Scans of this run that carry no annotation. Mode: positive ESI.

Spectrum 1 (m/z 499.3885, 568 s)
mass 499.3831 intensity 999, mass 497.3804 intensity 567, mass 317.1867 intensity 243, mass 475.3988 intensity 211, mass 497.8382 intensity 177,
mass 365.2570 intensity 141, mass 226.9505 intensity 134, mass 97.1072 intensity 124, mass 294.9438 intensity 124, mass 322.8389 intensity 117,
mass 479.4865 intensity 89, mass 497.4321 intensity 83, mass 262.8586 intensity 45, mass 147.9787 intensity 34

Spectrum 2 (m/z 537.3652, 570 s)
mass 469.3795 intensity 999, mass 470.3753 intensity 522, mass 503.1115 intensity 418, mass 519.1273 intensity 242, mass 535.4769 intensity 164,
mass 499.3873 intensity 130, mass 415.0409 intensity 112, mass 283.2829 intensity 104, mass 90.9783 intensity 103, mass 299.0570 intensity 99,
mass 341.0267 intensity 84, mass 237.0543 intensity 83, mass 504.1092 intensity 81, mass 326.9671 intensity 77, mass 401.0355 intensity 72,
mass 281.0501 intensity 70, mass 282.2772 intensity 67, mass 534.7834 intensity 67

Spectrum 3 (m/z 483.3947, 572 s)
mass 287.1740 intensity 999, mass 481.3768 intensity 690, mass 301.1991 intensity 598, mass 183.2140 intensity 506, mass 269.0983 intensity 500,
mass 480.4622 intensity 454, mass 255.1565 intensity 447, mass 303.1467 intensity 375

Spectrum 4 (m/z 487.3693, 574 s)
mass 487.3661 intensity 999, mass 485.3532 intensity 148, mass 305.1652 intensity 142, mass 485.3917 intensity 119, mass 469.3755 intensity 114,
mass 484.4094 intensity 91, mass 306.1773 intensity 70, mass 85.0994 intensity 68, mass 259.0879 intensity 57, mass 247.1634 intensity 49,
mass 141.1522 intensity 45, mass 404.9741 intensity 45, mass 484.4724 intensity 41, mass 323.2089 intensity 40, mass 122.9632 intensity 40,
mass 468.4633 intensity 27, mass 448.3997 intensity 14, mass 447.3939 intensity 12

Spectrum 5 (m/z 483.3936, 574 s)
mass 483.3908 intensity 999, mass 301.1908 intensity 209, mass 113.1306 intensity 199, mass 441.2924 intensity 124, mass 381.3081 intensity 95,
mass 356.0791 intensity 89, mass 183.2105 intensity 86, mass 247.0901 intensity 83, mass 182.0815 intensity 79, mass 287.1713 intensity 77,
mass 340.8741 intensity 70, mass 85.1016 intensity 62, mass 242.9122 intensity 61, mass 104.9668 intensity 51, mass 323.8735 intensity 41,
mass 217.1824 intensity 33, mass 479.4182 intensity 31, mass 481.3946 intensity 29

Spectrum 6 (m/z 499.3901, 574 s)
mass 499.3872 intensity 999, mass 317.1846 intensity 258, mass 497.3794 intensity 241, mass 497.4198 intensity 140, mass 135.0197 intensity 123,
mass 476.4204 intensity 118, mass 318.1886 intensity 90, mass 390.8321 intensity 87, mass 438.9037 intensity 84, mass 226.9478 intensity 81,
mass 317.0977 intensity 79, mass 479.3961 intensity 79, mass 478.7962 intensity 78

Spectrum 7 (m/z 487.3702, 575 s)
mass 487.3677 intensity 999, mass 305.1652 intensity 247, mass 485.3441 intensity 152, mass 306.1666 intensity 108, mass 469.3857 intensity 92,
mass 127.1465 intensity 69, mass 122.9620 intensity 61, mass 99.1197 intensity 57, mass 140.9708 intensity 54, mass 485.3954 intensity 54,
mass 329.2829 intensity 49, mass 239.1006 intensity 46, mass 323.1684 intensity 46, mass 484.3980 intensity 45, mass 287.1840 intensity 42,
mass 123.0077 intensity 34, mass 265.1951 intensity 34, mass 447.3960 intensity 34

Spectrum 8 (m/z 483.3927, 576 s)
mass 483.3966 intensity 999, mass 481.3828 intensity 186, mass 441.1276 intensity 103, mass 104.9722 intensity 100, mass 301.1934 intensity 80,
mass 299.1686 intensity 71, mass 481.4209 intensity 68, mass 225.0774 intensity 62, mass 127.1496 intensity 58, mass 183.2215 intensity 54,
mass 413.0064 intensity 54, mass 114.1325 intensity 52, mass 243.9472 intensity 48, mass 239.1019 intensity 47, mass 287.1906 intensity 45,
mass 481.1386 intensity 36, mass 99.1124 intensity 34, mass 348.1769 intensity 34

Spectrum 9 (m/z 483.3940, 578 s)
mass 483.3985 intensity 999, mass 481.2804 intensity 124, mass 104.9692 intensity 119, mass 287.1730 intensity 104, mass 301.1872 intensity 88,
mass 86.1068 intensity 69, mass 303.1751 intensity 66, mass 240.9263 intensity 61, mass 298.8782 intensity 53, mass 366.8684 intensity 51,
mass 302.1938 intensity 48, mass 305.1081 intensity 48, mass 305.1781 intensity 45, mass 288.1812 intensity 44, mass 81.0282 intensity 41,
mass 226.9526 intensity 41, mass 481.3730 intensity 40, mass 261.0991 intensity 37

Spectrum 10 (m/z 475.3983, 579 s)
mass 475.3971 intensity 999, mass 171.0153 intensity 270, mass 223.1177 intensity 204, mass 473.3861 intensity 143, mass 112.9993 intensity 125,
mass 473.3487 intensity 112, mass 473.4336 intensity 101, mass 419.3753 intensity 97, mass 450.3286 intensity 85, mass 121.0121 intensity 80,
mass 153.0036 intensity 80, mass 157.0022 intensity 76, mass 137.0042 intensity 72, mass 360.0557 intensity 70, mass 239.1095 intensity 68,
mass 155.0175 intensity 60, mass 224.1149 intensity 58, mass 391.3265 intensity 55

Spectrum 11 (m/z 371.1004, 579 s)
mass 303.0229 intensity 999, mass 285.0143 intensity 608, mass 355.0665 intensity 553, mass 267.0049 intensity 515, mass 369.3076 intensity 493,
mass 299.0609 intensity 480, mass 286.0155 intensity 408, mass 356.0712 intensity 408, mass 357.0503 intensity 391, mass 371.0972 intensity 370,
mass 257.1148 intensity 357, mass 304.9525 intensity 357, mass 301.0522 intensity 310, mass 369.4400 intensity 225, mass 343.7961 intensity 81,
mass 320.3219 intensity 77, mass 222.9271 intensity 55, mass 357.3667 intensity 51

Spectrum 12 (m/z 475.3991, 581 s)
mass 475.3999 intensity 999, mass 171.0139 intensity 428, mass 473.4409 intensity 230, mass 473.3036 intensity 165, mass 121.0122 intensity 120,
mass 131.0071 intensity 101, mass 112.9986 intensity 93, mass 391.3062 intensity 93, mass 472.3806 intensity 93, mass 153.0014 intensity 84,
mass 472.4329 intensity 77, mass 173.0082 intensity 70, mass 473.3887 intensity 64, mass 223.1237 intensity 63, mass 239.1078 intensity 63,
mass 392.3140 intensity 61, mass 156.0202 intensity 60, mass 339.1239 intensity 58

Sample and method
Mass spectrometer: maXis
Method: C18 reverse phase, ESI positive, maXis
Run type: blank
Dataset: Shiseido skin samples
